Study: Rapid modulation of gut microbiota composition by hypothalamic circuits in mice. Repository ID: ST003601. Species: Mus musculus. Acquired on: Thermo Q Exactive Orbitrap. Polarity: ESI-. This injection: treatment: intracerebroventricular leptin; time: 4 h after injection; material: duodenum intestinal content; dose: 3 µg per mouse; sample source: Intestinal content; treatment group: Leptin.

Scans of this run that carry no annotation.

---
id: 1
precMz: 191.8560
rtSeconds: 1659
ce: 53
ions:
  61.9883: 100
  66.0099: 5
  70.9478: 5
  91.9896: 10
  145.8637: 48
  163.8738: 34

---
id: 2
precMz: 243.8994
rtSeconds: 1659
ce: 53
ions:
  61.9884: 100
  73.0442: 4
  91.9908: 5
  158.9892: 3

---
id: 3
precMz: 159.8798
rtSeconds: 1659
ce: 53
ions:
  55.0372: 14
  61.9884: 81
  61.9911: 14
  77.1052: 14
  92.0911: 17
  141.8697: 100
  159.8800: 84

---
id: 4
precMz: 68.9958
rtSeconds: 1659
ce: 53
ions:
  56.8546: 100
  57.0984: 81
  61.5073: 73

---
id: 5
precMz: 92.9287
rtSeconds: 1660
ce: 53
ions:
  65.0144: 92
  65.9986: 61
  84.9378: 72
  92.9289: 100

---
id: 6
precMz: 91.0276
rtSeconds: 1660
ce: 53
ions:
  51.9551: 70
  59.3062: 83
  70.2321: 77
  81.9191: 92
  84.7219: 100

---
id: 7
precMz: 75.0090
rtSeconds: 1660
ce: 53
ions:
  51.6247: 14
  58.1005: 16
  60.0012: 16
  63.9364: 16
  68.2552: 18
  75.0090: 100

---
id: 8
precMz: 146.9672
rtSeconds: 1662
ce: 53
ions:
  61.9884: 100

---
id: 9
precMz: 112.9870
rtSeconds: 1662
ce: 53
ions:
  68.9959: 100
  112.9872: 3

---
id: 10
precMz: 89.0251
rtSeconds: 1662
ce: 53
ions:
  50.4823: 4
  56.1298: 4
  79.1002: 4
  89.0251: 100

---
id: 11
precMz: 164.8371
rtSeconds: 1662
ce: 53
ions:
  58.0094: 9
  61.9884: 10
  65.9986: 9
  68.9323: 8
  91.9919: 17
  116.9420: 12
  119.1306: 10
  140.9909: 9
  155.9341: 9
  164.8374: 100

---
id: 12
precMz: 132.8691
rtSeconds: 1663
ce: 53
ions:
  68.9959: 100
  71.0141: 30
  72.9935: 14
  115.0052: 43
  132.8691: 77

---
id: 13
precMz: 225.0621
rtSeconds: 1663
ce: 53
ions:
  56.0269: 24
  60.8995: 28
  61.9885: 100
  82.9184: 27
  213.1366: 33

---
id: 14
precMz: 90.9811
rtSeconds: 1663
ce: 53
ions:
  53.7666: 90
  54.0440: 92
  54.4917: 89
  83.9655: 100

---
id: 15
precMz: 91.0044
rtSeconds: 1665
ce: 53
ions:
  53.6098: 89
  63.6600: 100
  85.0777: 95

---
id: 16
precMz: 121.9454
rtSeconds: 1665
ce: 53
ions:
  53.7639: 3
  54.0379: 3
  59.3258: 3
  59.7579: 3
  61.9883: 100
  62.2717: 3
  67.6104: 3
  70.4723: 3
  75.5723: 3

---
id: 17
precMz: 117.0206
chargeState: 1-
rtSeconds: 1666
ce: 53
ions:
  52.3265: 14
  54.5790: 14
  73.0298: 100
  99.9270: 41
  106.7975: 17

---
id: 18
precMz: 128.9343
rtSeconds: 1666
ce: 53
ions:
  59.1153: 18
  60.3661: 21
  71.5625: 24
  75.8452: 19
  77.3330: 19
  84.9438: 100
  86.4054: 21
  91.9892: 38

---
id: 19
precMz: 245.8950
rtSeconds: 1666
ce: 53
ions:
  61.9883: 100

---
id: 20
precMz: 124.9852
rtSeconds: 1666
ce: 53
ions:
  61.9884: 100
  68.9630: 7
  71.1934: 5
  76.6250: 5
  86.9000: 7

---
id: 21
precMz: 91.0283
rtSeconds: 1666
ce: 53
ions:
  56.2871: 86
  68.1084: 86
  82.2428: 83
  86.5131: 100

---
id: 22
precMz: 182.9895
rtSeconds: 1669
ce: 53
ions:
  68.9959: 100
  112.9872: 25

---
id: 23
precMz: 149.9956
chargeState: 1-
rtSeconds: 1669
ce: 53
ions:
  91.9917: 48
  106.0059: 65
  138.8447: 32
  149.9957: 100

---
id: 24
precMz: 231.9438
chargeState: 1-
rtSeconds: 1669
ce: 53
ions:
  61.9883: 100
  83.0310: 3
  89.0346: 2
  91.9928: 4
  99.9268: 15
  101.8988: 3
  146.9667: 4

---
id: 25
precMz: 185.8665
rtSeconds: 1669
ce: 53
ions:
  61.9883: 100
  133.1039: 15
  139.8743: 92
  157.8850: 47

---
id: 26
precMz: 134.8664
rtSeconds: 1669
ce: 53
ions:
  64.0944: 8
  65.0146: 38
  66.0100: 15
  72.9737: 8
  91.9906: 12
  92.0263: 100
  112.0561: 9
  134.8669: 80

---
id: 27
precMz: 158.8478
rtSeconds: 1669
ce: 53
ions:
  52.2567: 41
  61.2978: 41
  63.2740: 49
  68.3394: 46
  71.9673: 51
  76.4396: 44
  83.8065: 51
  91.9912: 100
  143.7233: 51
  158.8477: 69

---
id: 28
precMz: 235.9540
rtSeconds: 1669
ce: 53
ions:
  53.8259: 5
  55.6769: 5
  56.3518: 5
  61.9884: 100
  83.5126: 5
  85.4924: 6
  88.2707: 7
  91.9913: 16
  183.5952: 7
  210.2872: 5

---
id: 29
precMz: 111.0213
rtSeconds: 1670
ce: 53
ions:
  55.6093: 41
  56.0899: 37
  74.0809: 44
  78.9596: 100
  111.0212: 94

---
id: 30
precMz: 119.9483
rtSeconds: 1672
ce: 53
ions:
  61.9883: 100

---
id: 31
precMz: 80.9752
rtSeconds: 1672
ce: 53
ions:
  54.4049: 99
  58.8292: 94
  66.8829: 100

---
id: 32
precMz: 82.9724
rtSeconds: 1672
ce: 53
ions:
  50.5915: 100
  53.5266: 85

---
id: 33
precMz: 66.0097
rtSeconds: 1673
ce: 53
ions:
  57.2878: 3
  62.5464: 3
  63.3311: 2
  66.0099: 100

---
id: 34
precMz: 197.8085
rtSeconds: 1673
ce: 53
ions:
  61.9884: 100
  91.9915: 23
  124.1252: 14
  162.8411: 37

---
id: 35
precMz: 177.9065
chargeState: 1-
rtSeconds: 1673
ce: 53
ions:
  61.9883: 100
  64.6575: 15
  77.2395: 15
  79.4406: 17
  86.5337: 14
  110.8199: 15
  147.3961: 16

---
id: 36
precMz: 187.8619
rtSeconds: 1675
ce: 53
ions:
  61.9884: 100
  141.8694: 66
  159.8800: 42
  187.8622: 5

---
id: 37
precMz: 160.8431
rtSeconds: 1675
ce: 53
ions:
  50.0868: 2
  52.4010: 2
  52.8717: 2
  54.4740: 3
  64.5594: 2
  88.5140: 3
  97.9924: 3
  160.8434: 100

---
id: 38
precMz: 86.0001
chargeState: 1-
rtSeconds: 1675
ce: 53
ions:
  55.7169: 7
  59.9562: 8
  73.4099: 10
  83.7702: 8
  84.2953: 8
  86.0002: 100

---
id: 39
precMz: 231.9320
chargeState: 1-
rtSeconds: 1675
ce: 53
ions:
  61.9884: 100
  91.9880: 3
  99.9269: 14
  146.9676: 4

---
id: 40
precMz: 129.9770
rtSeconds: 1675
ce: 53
ions:
  61.9883: 100
  91.9905: 4
  97.1306: 3
  117.8366: 3

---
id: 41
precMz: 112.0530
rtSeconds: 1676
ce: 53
ions:
  53.4258: 16
  60.9885: 16
  61.1012: 15
  62.8642: 15
  70.3542: 18
  91.9927: 29
  112.0530: 100

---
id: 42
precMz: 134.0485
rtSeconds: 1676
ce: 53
ions:
  91.9904: 22
  92.0261: 24
  107.0378: 56
  109.8874: 21
  134.0488: 100

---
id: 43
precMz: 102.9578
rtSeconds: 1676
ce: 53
ions:
  52.3895: 38
  56.9108: 53
  60.0775: 48
  61.9884: 100
  76.5856: 50
  81.6376: 54

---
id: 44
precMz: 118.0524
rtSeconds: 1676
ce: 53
ions:
  61.4465: 38
  69.3499: 38
  74.0250: 100
  75.7440: 41
  91.9930: 51
  100.8061: 45
  108.3050: 42

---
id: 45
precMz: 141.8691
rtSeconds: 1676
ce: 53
ions:
  62.0846: 61
  64.1199: 61
  69.5690: 63
  80.3905: 64
  99.9273: 100
  100.6678: 70
  112.3054: 75

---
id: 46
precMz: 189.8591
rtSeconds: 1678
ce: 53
ions:
  61.9884: 100
  143.8665: 59
  161.8771: 33
  189.8592: 5

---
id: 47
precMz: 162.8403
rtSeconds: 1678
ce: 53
ions:
  61.9883: 63
  66.8736: 3
  82.3871: 3
  126.7518: 3
  143.7216: 3
  153.2416: 4
  162.8405: 100

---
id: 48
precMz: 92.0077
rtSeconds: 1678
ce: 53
ions:
  51.7014: 93
  55.4248: 99
  64.5951: 100
  75.4006: 94

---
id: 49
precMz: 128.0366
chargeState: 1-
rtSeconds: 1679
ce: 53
ions:
  59.2076: 6
  60.1067: 6
  64.0414: 7
  72.4715: 6
  91.9913: 10
  128.0369: 100

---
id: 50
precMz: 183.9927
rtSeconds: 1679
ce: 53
ions:
  57.9757: 5
  68.9959: 100
  69.9992: 56
  112.9870: 12
  113.9905: 23

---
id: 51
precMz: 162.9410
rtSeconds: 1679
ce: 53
ions:
  55.7812: 4
  58.0360: 4
  61.9883: 100
  71.8549: 4
  86.7386: 5
  107.7322: 5

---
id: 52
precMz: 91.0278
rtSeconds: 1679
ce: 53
ions:
  55.0673: 88
  66.9873: 100
  68.4211: 94
  77.5751: 96

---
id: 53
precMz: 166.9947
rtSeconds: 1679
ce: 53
ions:
  56.7671: 19
  58.5374: 18
  68.9960: 100
  112.4830: 22
  150.4653: 22

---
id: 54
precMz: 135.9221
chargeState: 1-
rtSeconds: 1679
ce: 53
ions:
  61.9885: 100
  78.9954: 13
  93.9763: 13

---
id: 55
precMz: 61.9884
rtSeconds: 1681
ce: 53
ions:
  61.9883: 100

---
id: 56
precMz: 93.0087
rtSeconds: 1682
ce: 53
ions:
  53.9551: 28
  65.0148: 92
  65.9987: 51
  90.0214: 42
  93.0106: 100

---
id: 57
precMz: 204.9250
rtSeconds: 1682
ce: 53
ions:
  61.9884: 100
  119.9488: 8
  146.8767: 6
  169.9731: 5
  182.8786: 6

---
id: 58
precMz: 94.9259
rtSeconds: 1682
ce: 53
ions:
  51.5814: 37
  53.2954: 35
  67.6888: 41
  71.5203: 37
  77.3647: 38
  87.8881: 43
  91.9915: 100
  94.9258: 83

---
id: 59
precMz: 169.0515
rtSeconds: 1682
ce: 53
ions:
  61.9887: 100
  78.9602: 57
  91.9925: 57
  114.0324: 56
  129.9540: 70
  169.0525: 74

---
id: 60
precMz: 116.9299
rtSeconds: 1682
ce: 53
ions:
  73.0300: 100
  73.0500: 18
  88.9694: 17
  99.9269: 60
  115.1397: 22
  116.9301: 26

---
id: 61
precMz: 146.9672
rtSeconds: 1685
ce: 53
ions:
  61.9883: 100

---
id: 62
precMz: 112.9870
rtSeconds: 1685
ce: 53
ions:
  68.9958: 100
  112.9870: 3

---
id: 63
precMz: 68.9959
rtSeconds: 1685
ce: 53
ions:
  57.5128: 91
  58.7765: 96
  65.6996: 100

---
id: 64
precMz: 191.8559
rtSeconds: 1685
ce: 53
ions:
  61.0899: 6
  61.9883: 100
  91.9926: 13
  145.8637: 51
  163.8738: 45

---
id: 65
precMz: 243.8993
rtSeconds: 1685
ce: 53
ions:
  55.9665: 4
  58.8034: 4
  61.9884: 100
  83.6546: 5
  84.7000: 4
  100.3064: 5
  102.7196: 5
  210.9891: 5

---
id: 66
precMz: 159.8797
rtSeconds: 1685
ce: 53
ions:
  61.9884: 100
  95.9784: 19
  141.8695: 58
  155.0684: 21
  159.8798: 50

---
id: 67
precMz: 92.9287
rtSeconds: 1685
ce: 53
ions:
  65.0148: 100
  92.9291: 57

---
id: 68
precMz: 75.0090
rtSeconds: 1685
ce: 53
ions:
  54.4777: 15
  58.8647: 16
  61.6197: 16
  75.0088: 100

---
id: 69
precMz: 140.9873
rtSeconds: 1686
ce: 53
ions:
  53.5955: 77
  63.0622: 82
  65.6839: 74
  80.7624: 82
  82.8889: 82
  89.3390: 100
  93.7223: 92

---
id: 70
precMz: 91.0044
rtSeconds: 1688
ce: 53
ions:
  61.9235: 100
  69.5697: 85
  71.9782: 86

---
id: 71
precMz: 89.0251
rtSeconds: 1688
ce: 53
ions:
  50.7015: 3
  54.5647: 4
  57.7227: 4
  65.8540: 3
  89.0251: 100

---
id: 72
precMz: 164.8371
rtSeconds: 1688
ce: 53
ions:
  53.1462: 9
  55.2958: 9
  58.1446: 9
  61.9884: 15
  63.4370: 9
  74.6950: 10
  74.8071: 10
  77.2287: 10
  96.7050: 10
  107.9492: 11
  164.8376: 100

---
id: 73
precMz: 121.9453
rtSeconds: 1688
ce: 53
ions:
  51.9825: 2
  56.9023: 3
  61.9884: 100
  91.9919: 6
  94.0311: 3

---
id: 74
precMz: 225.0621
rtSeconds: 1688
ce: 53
ions:
  61.9884: 100
  63.0961: 47
  82.1099: 46
  91.9928: 78
  214.8229: 55
